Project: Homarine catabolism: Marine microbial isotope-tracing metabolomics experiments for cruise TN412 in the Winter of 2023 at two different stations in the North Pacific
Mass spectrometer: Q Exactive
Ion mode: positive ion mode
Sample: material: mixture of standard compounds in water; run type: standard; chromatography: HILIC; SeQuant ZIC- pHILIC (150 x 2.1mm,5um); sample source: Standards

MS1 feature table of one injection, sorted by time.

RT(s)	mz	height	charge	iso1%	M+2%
768	501.914	5.7e4	-	-	-
768	305.044	2.9e4	-	-	-
768	397.972	2.7e4	-	-	-
768	72.045	2.2e4	-	-	-
769	306.079	7.5e4	-	-	-
769	114.956	3.7e4	-	-	-
769	400.244	3.4e4	-	-	-
769	350.068	3.3e4	-	-	-
769	196.961	3.1e4	-	-	-
770	247.054	6.3e4	-	-	-
770	343.547	4.6e4	-	-	-
770	218.003	3.9e4	-	-	-
770	341.053	3.5e4	-	-	-
770	176.026	3.4e4	-	-	-
770	125.108	2.8e4	-	-	-
770	266.098	2.6e4	-	-	-
770	134.999	2.5e4	-	-	-
770	123.067	2.2e4	-	-	-
770	282.030	2.2e4	-	-	-
770	117.091	2.1e4	-	-	-
771	105.045	3.8e4	-	-	-
771	371.042	2.4e4	-	-	-
771	339.264	2.4e4	-	-	-
771	140.997	2.3e4	-	-	-
772	499.952	2.8e4	-	-	-
772	141.005	6.9e4	-	-	-
772	116.002	5.1e4	-	-	-
772	216.095	5.0e4	-	-	-
772	60.058	4.7e4	-	-	-
772	184.058	2.2e4	-	-	-
772	398.968	2.1e4	-	-	-
773	190.956	4.2e4	-	-	-
773	333.063	3.4e4	-	-	-
773	124.051	3.2e4	-	-	-
773	152.128	3.0e4	-	-	-
773	648.886	2.7e4	-	-	-
773	90.034	2.7e4	-	-	-
773	647.883	2.5e4	-	-	-
773	127.076	2.1e4	-	-	-
773	383.217	2.0e4	-	-	-
774	213.087	9.6e4	-	-	-
774	216.006	7.7e4	-	-	-
774	150.019	6.6e4	-	-	-
774	185.056	6.0e4	-	-	-
774	169.026	5.0e4	-	-	-
774	265.013	3.7e4	-	-	-
774	502.915	3.5e4	-	-	-
774	195.975	3.0e4	-	-	-
774	157.979	2.7e4	-	-	-
774	454.961	2.5e4	-	-	-
774	132.966	2.0e4	-	-	-
775	94.546	9.6e4	-	-	-
775	100.113	7.6e4	-	-	-
775	93.022	7.3e4	-	-	-
775	179.997	4.1e4	-	-	-
775	197.995	3.8e4	-	-	-
775	232.984	3.1e4	-	-	-
775	217.006	3.0e4	-	-	-
775	213.093	2.8e4	-	-	-
775	304.993	2.5e4	-	-	-
776	107.061	1.0e5	-	-	-
776	108.081	2.3e4	-	-	-
776	199.006	2.3e4	-	-	-
777	170.033	1.0e5	-	-	-
777	272.052	8.6e4	-	-	-
777	247.003	8.5e4	-	-	-
777	264.976	8.1e4	-	-	-
777	266.971	4.4e4	-	-	-
777	190.011	3.6e4	-	-	-
777	88.051	2.7e4	-	-	-
777	155.107	2.4e4	-	-	-
778	320.058	3.8e4	-	-	-
778	136.062	3.4e4	-	-	-
778	123.007	2.8e4	-	-	-
778	87.056	2.6e4	-	-	-
778	130.050	2.1e4	-	-	-
779	248.026	3.5e4	-	-	-
779	364.048	3.1e4	-	-	-
779	385.021	2.9e4	-	-	-
779	626.909	2.1e4	-	-	-
780	383.399	2.7e4	-	-	-
780	150.078	2.4e4	-	-	-
781	95.050	9.0e4	-	-	-
781	216.095	4.9e4	-	-	-
781	261.033	4.7e4	-	-	-
781	511.064	3.7e4	-	-	-
781	365.094	2.3e4	-	-	-
781	66.035	2.2e4	-	-	-
782	213.094	2.4e4	-	-	-
783	552.090	3.2e4	-	-	-
783	196.961	2.6e4	-	-	-
784	365.106	1.0e5	-	-	-
784	124.097	2.1e4	-	-	-
784	383.103	4.0e4	-	-	-
784	234.077	3.0e4	-	-	-
784	258.127	2.7e4	-	-	-
784	582.048	2.5e4	-	-	-
785	95.050	1.1e5	-	-	-
785	325.113	3.4e4	-	-	-
785	131.118	3.2e4	-	-	-
785	165.064	2.9e4	-	-	-
785	149.060	2.8e4	-	-	-
785	142.123	2.0e4	-	-	-
786	75.100	6.3e4	-	-	-
786	102.034	3.6e4	-	-	-
786	111.039	2.7e4	-	-	-
786	248.170	2.5e4	-	-	-
786	193.134	2.1e4	-	-	-
786	366.109	2.0e4	-	-	-
787	127.112	2.1e4	-	-	-
787	320.109	2.1e4	-	-	-
788	212.040	3.5e4	-	-	-
789	194.030	4.4e4	-	-	-
789	198.008	3.3e4	-	-	-
790	94.546	1.0e5	-	-	-
790	275.036	7.7e4	1	29	33
790	112.051	3.0e4	-	-	-
790	548.966	2.5e4	-	-	-
790	151.112	2.4e4	-	-	-
790	233.981	2.2e4	-	-	-
790	124.098	2.2e4	-	-	-
791	235.056	9.1e4	-	-	-
791	191.067	6.3e4	-	-	-
791	226.180	2.6e4	-	-	-
791	257.999	2.5e4	-	-	-
791	313.176	2.4e4	-	-	-
791	234.022	2.3e4	-	-	-
791	217.046	2.3e4	-	-	-
792	396.037	2.3e4	-	-	-
792	125.096	2.2e4	-	-	-
792	150.078	2.2e4	-	-	-
792	63.064	2.1e4	-	-	-
792	383.217	2.0e4	-	-	-
792	198.996	2.0e4	-	-	-
793	236.017	9.4e4	-	-	-
793	277.044	5.2e4	-	-	-
793	317.023	3.9e4	-	-	-
793	254.027	3.3e4	-	-	-
793	297.049	3.2e4	-	-	-
793	97.089	2.5e4	-	-	-
793	90.526	2.4e4	-	-	-
793	114.559	2.3e4	-	-	-
793	112.421	2.3e4	-	-	-
793	111.805	2.2e4	-	-	-
793	268.250	2.2e4	-	-	-
794	242.042	2.5e4	-	-	-
795	123.007	2.2e4	-	-	-
795	95.546	2.2e4	-	-	-
795	97.076	2.1e4	-	-	-
795	167.107	2.1e4	-	-	-
796	98.097	6.4e4	-	-	-
796	140.011	5.5e4	-	-	-
796	173.081	2.2e4	-	-	-
796	238.014	2.2e4	-	-	-
796	151.097	2.2e4	-	-	-
796	186.076	3.7e4	-	-	-
796	438.998	2.4e4	-	-	-
796	97.065	2.3e4	-	-	-
797	204.087	1.0e5	-	-	-
797	94.546	8.5e4	-	-	-
797	632.057	3.2e4	-	-	-
798	138.055	8.8e4	-	-	-
798	327.001	2.7e4	-	-	-
798	101.071	2.3e4	-	-	-
799	96.045	4.2e4	-	-	-
799	714.028	3.9e4	-	-	-
799	124.004	3.0e4	-	-	-
799	103.087	2.9e4	-	-	-
799	648.885	2.4e4	-	-	-
799	267.977	2.3e4	-	-	-
799	422.036	2.3e4	-	-	-
800	60.058	4.7e4	-	-	-
801	631.060	5.0e4	-	-	-
801	229.073	2.4e4	-	-	-
801	647.884	2.3e4	-	-	-
802	87.092	2.9e4	-	-	-
803	94.546	9.7e4	-	-	-
803	101.028	3.2e4	-	-	-
803	398.968	2.5e4	-	-	-
803	240.998	2.4e4	-	-	-
804	132.966	2.5e4	-	-	-
805	314.014	6.4e4	-	-	-
805	82.066	2.2e4	-	-	-
805	544.938	2.2e4	-	-	-
806	336.326	3.3e4	-	-	-
806	156.991	2.3e4	-	-	-
807	358.004	6.0e4	-	-	-
807	187.038	5.0e4	-	-	-
807	312.980	3.8e4	-	-	-
807	105.996	3.2e4	-	-	-
807	132.102	2.2e4	-	-	-
808	254.990	5.5e4	-	-	-
808	276.031	3.2e4	-	-	-
808	332.025	3.1e4	-	-	-
808	84.064	3.0e4	-	-	-
808	181.122	2.1e4	-	-	-
808	222.112	2.1e4	-	-	-
809	234.001	6.4e4	-	-	-
809	171.005	5.1e4	-	-	-
809	83.039	3.9e4	-	-	-
